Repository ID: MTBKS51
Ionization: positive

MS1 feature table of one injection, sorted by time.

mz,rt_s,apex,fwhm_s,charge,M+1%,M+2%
484.476,942,1.1e2,28,1,43,-
473.370,942,1.1e2,3,-,-,-
469.439,942,9.6e1,19,-,-,-
409.344,942,9.2e1,29,-,-,-
379.299,942,8.2e1,48,-,-,-
488.398,942,7.4e1,6,-,-,-
384.342,942,6.7e1,6,-,-,-
284.910,942,6.6e1,5,-,-,-
454.383,942,1.6e2,3,-,-,-
588.539,942,1.5e2,12,-,-,-
495.458,942,1.3e2,4,-,-,-
497.470,942,1.2e2,22,-,-,-
561.505,942,1.2e2,5,-,-,-
504.437,942,1.2e2,8,-,-,-
439.386,942,9.9e1,16,-,-,-
644.597,942,8.7e1,3,-,-,-
391.283,942,8.5e1,6,-,-,-
511.383,942,7.8e1,7,-,-,-
596.478,942,6.9e1,7,-,-,-
486.490,942,5.1e1,18,-,-,-
651.641,942,4.8e1,5,-,-,-
444.335,942,4.6e1,5,-,-,-
349.293,942,4.5e1,4,-,-,-
704.701,942,3.8e1,5,-,-,-
730.540,942,3.3e1,5,-,-,-
452.399,943,1.1e2,7,-,-,-
366.306,943,8.5e1,7,-,-,-
474.383,943,7.1e1,8,-,-,-
626.553,943,7.0e1,3,-,-,-
660.637,943,6.1e1,5,-,-,-
341.279,943,5.6e1,12,-,-,-
395.326,943,5.2e1,3,-,-,-
406.321,943,4.1e1,5,-,-,-
417.318,943,4.0e1,5,-,-,-
541.435,943,8.7e1,4,-,-,-
448.361,943,7.1e1,6,-,-,-
291.252,943,4.6e1,9,-,-,-
580.560,944,1.6e2,5,-,-,-
438.375,944,1.2e2,9,-,-,-
557.461,944,1.2e2,15,-,-,-
478.421,944,1.2e2,16,-,-,-
584.491,944,1.1e2,4,-,-,-
601.522,944,1.0e2,4,-,-,-
624.622,944,9.7e1,6,-,-,-
377.293,944,7.7e1,3,-,-,-
655.562,944,6.5e1,6,-,-,-
597.604,944,4.8e1,18,-,-,-
673.521,944,4.2e1,5,-,-,-
568.562,944,1.3e2,9,-,-,-
544.471,944,1.1e2,3,-,-,-
747.562,944,5.5e1,10,-,-,-
384.345,944,5.2e1,3,-,-,-
751.507,944,4.5e1,4,-,-,-
688.661,944,4.4e1,8,-,-,-
471.460,944,3.7e1,5,-,-,-
408.352,945,5.8e1,4,-,-,-
575.413,945,5.6e1,3,-,-,-
644.495,945,5.3e1,5,-,-,-
672.640,945,5.2e1,5,-,-,-
352.277,945,4.1e1,4,-,-,-
516.437,945,9.8e1,20,-,-,-
141.984,945,8.5e1,5,-,-,-
555.449,945,8.4e1,4,-,-,-
653.547,945,6.2e1,4,-,-,-
513.509,945,5.6e1,3,-,-,-
533.349,945,5.2e1,2,-,-,-
406.327,945,4.1e1,12,-,-,-
611.623,945,4.0e1,4,-,-,-
385.273,945,3.6e1,3,-,-,-
526.427,946,1.4e2,8,-,-,-
616.566,946,1.1e2,13,-,-,-
460.359,946,6.8e1,9,-,-,-
429.315,946,6.6e1,5,-,-,-
448.368,946,6.6e1,4,-,-,-
217.099,946,4.5e1,3,-,-,-
472.476,946,3.5e1,7,-,-,-
503.423,946,1.5e2,11,-,-,-
591.543,946,1.5e2,7,-,-,-
604.568,946,1.5e2,8,-,-,-
556.456,946,1.4e2,6,-,-,-
646.601,946,1.1e2,7,-,-,-
514.411,946,7.1e1,7,-,-,-
623.615,946,6.3e1,2,-,-,-
500.390,946,6.2e1,4,-,-,-
413.358,946,5.9e1,6,-,-,-
394.335,946,5.2e1,6,-,-,-
500.507,946,5.1e1,11,-,-,-
398.352,946,3.6e1,6,-,-,-
702.678,946,3.5e1,7,-,-,-
598.510,947,1.3e2,13,-,-,-
656.561,947,1.1e2,11,-,-,-
499.397,947,1.1e2,5,-,-,-
567.556,947,9.9e1,8,-,-,-
379.303,947,8.7e1,3,-,-,-
671.563,947,8.0e1,3,-,-,-
341.276,947,5.9e1,4,-,-,-
660.479,947,5.0e1,5,-,-,-
361.256,947,4.1e1,4,-,-,-
506.460,947,1.7e2,60,-,-,-
525.497,947,1.6e2,4,-,-,-
438.381,947,1.1e2,9,-,-,-
589.540,947,1.0e2,7,-,-,-
597.490,947,9.0e1,3,-,-,-
611.507,947,8.3e1,7,-,-,-
643.539,947,7.9e1,7,-,-,-
664.655,947,6.1e1,12,-,-,-
584.602,947,4.5e1,2,-,-,-
479.417,948,1.6e2,21,-,-,-
410.346,948,1.2e2,22,-,-,-
610.612,948,1.0e2,4,-,-,-
581.568,948,9.2e1,7,-,-,-
415.298,948,6.6e1,12,-,-,-
367.304,948,6.0e1,16,-,-,-
556.565,948,5.6e1,12,-,-,-
412.369,948,5.2e1,4,-,-,-
583.585,948,5.1e1,5,-,-,-
383.325,948,4.1e1,3,-,-,-
355.288,948,4.0e1,12,-,-,-
458.466,948,3.9e1,7,-,-,-
103.957,948,3.8e1,44,-,-,-
402.280,948,3.6e1,5,-,-,-
512.507,948,1.5e2,28,-,-,-
423.350,948,1.5e2,11,-,-,-
622.615,948,1.3e2,8,-,-,-
636.627,948,1.3e2,6,-,-,-
660.630,948,8.4e1,9,-,-,-
655.551,948,8.1e1,12,-,-,-
483.350,948,7.6e1,10,-,-,-
662.650,948,7.5e1,5,-,-,-
313.232,948,7.2e1,13,-,-,-
442.428,948,6.0e1,6,-,-,-
630.467,948,6.0e1,4,-,-,-
705.512,948,4.5e1,4,-,-,-
678.254,948,4.5e1,12,-,-,-
102.091,948,4.3e1,15,-,-,-
577.530,949,1.5e2,14,-,-,-
479.421,949,1.4e2,10,-,-,-
483.455,949,1.2e2,4,-,-,-
569.474,949,1.1e2,5,-,-,-
464.402,949,1.1e2,16,-,-,-
419.327,949,1.0e2,41,-,-,-
746.567,949,9.6e1,3,-,-,-
484.481,949,9.4e1,5,-,-,-
407.326,949,7.5e1,7,-,-,-
426.389,949,6.2e1,6,-,-,-
660.493,949,5.5e1,4,-,-,-
690.676,949,5.0e1,5,-,-,-
658.632,949,5.0e1,6,-,-,-
494.808,949,3.7e1,6,-,-,-
532.469,949,1.6e2,16,-,-,-
565.534,949,1.5e2,17,-,-,-
511.487,949,1.4e2,27,-,-,-
587.505,949,1.3e2,5,-,-,-
478.417,949,1.3e2,6,-,-,-
467.422,949,1.1e2,5,-,-,-
583.478,949,1.0e2,17,-,-,-
471.362,949,9.8e1,17,-,-,-
488.395,949,9.0e1,17,-,-,-
555.441,949,8.3e1,11,-,-,-
351.267,949,7.3e1,16,-,-,-
408.349,949,6.3e1,4,-,-,-
677.650,949,5.1e1,4,-,-,-
475.390,950,1.7e2,38,-,-,-
607.548,950,1.4e2,3,-,-,-
492.442,950,1.3e2,7,-,-,-
452.398,950,1.2e2,11,-,-,-
541.432,950,1.1e2,4,-,-,-
663.646,950,5.3e1,6,-,-,-
732.568,950,5.1e1,5,-,-,-
368.301,950,3.6e1,6,-,-,-
466.413,950,1.5e2,14,-,-,-
618.579,950,1.4e2,12,-,-,-
561.495,950,1.4e2,4,-,-,-
515.423,950,1.3e2,4,-,-,-
597.499,950,1.2e2,6,-,-,-
646.611,950,1.1e2,3,-,-,-
464.403,950,1.1e2,7,-,-,-
790.589,950,6.9e1,10,-,-,-
699.600,950,6.5e1,5,-,-,-
667.564,950,5.9e1,6,-,-,-
472.370,950,5.2e1,9,-,-,-
684.200,950,3.3e1,5,-,-,-
602.547,951,1.5e2,31,-,-,-
620.593,951,1.4e2,22,-,-,-
634.612,951,1.3e2,25,-,-,-
504.433,951,1.2e2,22,-,-,-
379.299,951,1.1e2,11,-,-,-
469.341,951,9.9e1,11,-,-,-
624.624,951,9.6e1,4,-,-,-
406.922,951,8.8e1,8,-,-,-
567.454,951,8.1e1,8,-,-,-
380.316,951,7.6e1,7,-,-,-
456.437,951,6.6e1,9,-,-,-
678.674,951,5.9e1,4,-,-,-
373.244,951,4.4e1,10,-,-,-
686.187,951,4.2e1,10,-,-,-
398.216,951,4.1e1,4,-,-,-
458.456,951,3.8e1,2,-,-,-
392.301,951,3.5e1,3,-,-,-
640.570,951,1.1e2,6,-,-,-
357.256,951,9.8e1,9,-,-,-
422.351,951,9.2e1,15,-,-,-
409.342,951,9.1e1,6,-,-,-
627.528,951,8.9e1,5,-,-,-
697.563,951,6.6e1,4,-,-,-
273.161,951,6.3e1,3,-,-,-
399.349,951,5.9e1,3,-,-,-
513.518,951,5.3e1,10,-,-,-
381.320,951,4.6e1,6,-,-,-
575.511,952,1.6e2,6,-,-,-
421.343,952,1.4e2,44,-,-,-
585.491,952,1.3e2,8,-,-,-
467.414,952,1.2e2,4,-,-,-
476.398,952,1.1e2,27,-,-,-
511.381,952,7.4e1,8,-,-,-
375.266,952,6.2e1,24,-,-,-
394.333,952,5.4e1,3,-,-,-
355.289,952,4.5e1,4,-,-,-
584.491,952,1.3e2,8,-,-,-
397.211,952,1.2e2,4,-,-,-
625.532,952,1.1e2,5,-,-,-
613.508,952,1.1e2,6,-,-,-
670.570,952,1.0e2,11,-,-,-
685.563,952,8.9e1,3,-,-,-
658.613,952,7.3e1,5,-,-,-
398.359,952,4.5e1,5,-,-,-
788.599,952,3.7e1,3,-,-,-
145.953,952,3.7e1,5,-,-,-
489.402,953,1.5e2,9,-,-,-
525.501,953,1.5e2,21,-,-,-
615.513,953,1.5e2,4,-,-,-
406.927,953,1.3e2,7,-,-,-
408.921,953,1.3e2,9,1,32,-
363.268,953,1.2e2,10,-,-,-
377.287,953,1.0e2,3,-,-,-
619.581,953,8.0e1,7,-,-,-
474.387,953,7.6e1,6,-,-,-
638.648,953,7.4e1,6,-,-,-
497.370,953,7.2e1,6,-,-,-
339.266,953,7.2e1,28,-,-,-
674.648,953,6.9e1,11,-,-,-
396.215,953,6.6e1,10,-,-,-
686.647,953,6.1e1,9,-,-,-
747.558,953,5.8e1,4,-,-,-
354.189,953,4.6e1,3,-,-,-
731.573,953,4.1e1,7,-,-,-
432.340,953,3.5e1,4,-,-,-
494.451,953,1.7e2,10,-,-,-
421.346,953,1.3e2,4,-,-,-
553.539,953,1.3e2,10,-,-,-
558.485,953,1.3e2,16,-,-,-
616.569,953,1.1e2,8,-,-,-
409.348,953,1.0e2,12,-,-,-
450.387,953,9.8e1,13,-,-,-
555.560,953,8.3e1,35,-,-,-
407.330,953,8.0e1,22,-,-,-
654.584,953,7.6e1,6,-,-,-
284.907,953,6.2e1,15,-,-,-
547.481,954,1.6e2,14,-,-,-
608.584,954,1.5e2,7,-,-,-
622.604,954,1.3e2,5,-,-,-
582.583,954,1.1e2,9,-,-,-
502.408,954,1.1e2,9,-,-,-
484.478,954,9.1e1,15,-,-,-
569.570,954,6.0e1,4,-,-,-
336.288,954,4.9e1,8,-,-,-
834.612,954,4.5e1,8,-,-,-
545.464,954,1.7e2,28,-,-,-
565.540,954,1.5e2,6,-,-,-
473.368,954,1.4e2,7,-,-,-
530.445,954,1.3e2,20,-,-,-
579.552,954,1.3e2,15,-,-,-
431.327,954,8.2e1,27,-,-,-
593.477,954,7.8e1,5,-,-,-
395.339,954,4.4e1,5,-,-,-
149.947,954,4.2e1,4,-,-,-
507.455,955,1.7e2,12,-,-,-
481.430,955,1.5e2,10,-,-,-
642.548,955,1.4e2,8,-,-,-
452.392,955,1.1e2,13,-,-,-
391.286,955,9.7e1,14,-,-,-
471.355,955,9.1e1,3,-,-,-
644.596,955,8.9e1,13,-,-,-
664.655,955,8.4e1,11,-,-,-
460.365,955,7.8e1,12,-,-,-
500.394,955,7.4e1,4,-,-,-
186.980,955,6.2e1,7,-,-,-
711.593,955,5.6e1,8,-,-,-
291.251,955,5.0e1,3,-,-,-
398.348,955,4.5e1,4,-,-,-
599.507,955,1.4e2,8,-,-,-
512.403,955,1.2e2,31,-,-,-
646.604,955,1.1e2,10,-,-,-
516.433,955,9.7e1,10,-,-,-
422.359,955,9.4e1,24,-,-,-
657.548,955,8.9e1,5,-,-,-
462.389,955,8.1e1,12,-,-,-
669.540,955,7.2e1,6,-,-,-
399.351,955,6.3e1,4,-,-,-
426.381,955,6.2e1,4,-,-,-
733.577,955,3.4e1,7,-,-,-
559.477,956,1.6e2,18,-,-,-
601.507,956,1.5e2,6,-,-,-
438.379,956,1.4e2,7,-,-,-
632.591,956,1.3e2,17,-,-,-
498.491,956,1.3e2,49,-,-,-
589.525,956,1.3e2,9,-,-,-
541.440,956,1.3e2,5,-,-,-
659.521,956,1.2e2,4,-,-,-
385.262,956,5.9e1,3,-,-,-
760.560,956,4.1e1,4,-,-,-
554.555,956,1.5e2,7,-,-,-
495.456,956,1.4e2,10,-,-,-
410.341,956,1.3e2,4,-,-,-
464.394,956,1.0e2,6,-,-,-
341.279,956,6.7e1,11,-,-,-
375.261,956,6.7e1,4,-,-,-
354.287,956,6.5e1,10,-,-,-
387.266,956,5.7e1,34,-,-,-
666.659,956,5.4e1,3,-,-,-
677.505,956,3.7e1,5,-,-,-
804.621,956,3.4e1,5,-,-,-
457.346,957,1.0e2,23,-,-,-
627.528,957,8.9e1,5,-,-,-
644.493,957,7.2e1,4,-,-,-
686.178,957,4.3e1,7,-,-,-
543.446,957,1.5e2,21,-,-,-
439.381,957,1.2e2,25,-,-,-
335.272,957,1.1e2,35,-,-,-
648.631,957,1.1e2,5,-,-,-
366.308,957,9.1e1,5,-,-,-
650.538,957,6.1e1,4,-,-,-
663.463,957,5.9e1,4,-,-,-
420.340,957,5.7e1,22,-,-,-
716.537,957,5.1e1,4,-,-,-
700.659,957,4.8e1,6,-,-,-
496.472,958,1.7e2,7,-,-,-
433.343,958,1.6e2,52,-,-,-
620.597,958,1.5e2,4,-,-,-
539.519,958,1.5e2,11,-,-,-
542.432,958,1.5e2,35,-,-,-
492.434,958,1.4e2,17,-,-,-
619.565,958,1.2e2,5,-,-,-
516.428,958,1.0e2,15,-,-,-
497.462,958,1.0e2,4,-,-,-
540.436,958,9.7e1,9,-,-,-
607.586,958,8.0e1,7,-,-,-
527.531,958,6.4e1,11,-,-,-
690.686,958,5.0e1,4,-,-,-
322.291,958,3.8e1,7,-,-,-
494.796,958,3.7e1,4,-,-,-
517.436,958,1.7e2,26,-,-,-
545.457,958,1.7e2,6,-,-,-
577.527,958,1.5e2,5,-,-,-
481.437,958,1.3e2,4,-,-,-
630.580,958,1.2e2,36,-,-,-
616.459,958,1.1e2,26,-,-,-
436.366,958,1.1e2,16,-,-,-
624.622,958,1.1e2,7,-,-,-
647.579,958,1.0e2,11,-,-,-
353.280,958,8.7e1,15,-,-,-
669.548,958,8.2e1,4,-,-,-
568.464,958,8.2e1,9,-,-,-
663.472,958,7.4e1,4,-,-,-
474.382,958,7.4e1,10,-,-,-
434.356,958,7.1e1,19,-,-,-
405.319,958,5.6e1,13,-,-,-
291.247,958,5.1e1,14,-,-,-
444.337,958,4.1e1,5,-,-,-
145.953,958,3.5e1,3,-,-,-
962.726,958,3.3e1,5,-,-,-
568.568,959,1.6e2,23,-,-,-
494.457,959,1.6e2,5,-,-,-
622.614,959,1.3e2,6,-,-,-
357.255,959,1.0e2,5,-,-,-
415.294,959,7.4e1,8,-,-,-
682.581,959,6.6e1,3,-,-,-
341.275,959,6.3e1,6,-,-,-
597.606,959,4.3e1,4,-,-,-
586.495,959,1.7e2,11,-,-,-
628.530,959,1.3e2,3,-,-,-
377.293,959,1.0e2,7,-,-,-
470.457,959,8.2e1,6,-,-,-
655.535,959,8.1e1,5,-,-,-
355.288,959,5.7e1,5,-,-,-
500.512,959,5.4e1,9,-,-,-
514.531,959,5.0e1,9,-,-,-
695.568,959,4.8e1,5,-,-,-
611.624,959,4.7e1,6,-,-,-
602.547,960,1.7e2,31,-,-,-
561.490,960,1.6e2,23,-,-,-
575.516,960,1.5e2,10,-,-,-
515.418,960,1.4e2,12,-,-,-
525.511,960,1.4e2,9,-,-,-
501.402,960,1.4e2,25,-,-,-
553.540,960,1.4e2,5,-,-,-
618.580,960,1.4e2,13,-,-,-
656.552,960,1.3e2,8,-,-,-
511.488,960,1.2e2,17,-,-,-
629.519,960,1.2e2,6,-,-,-
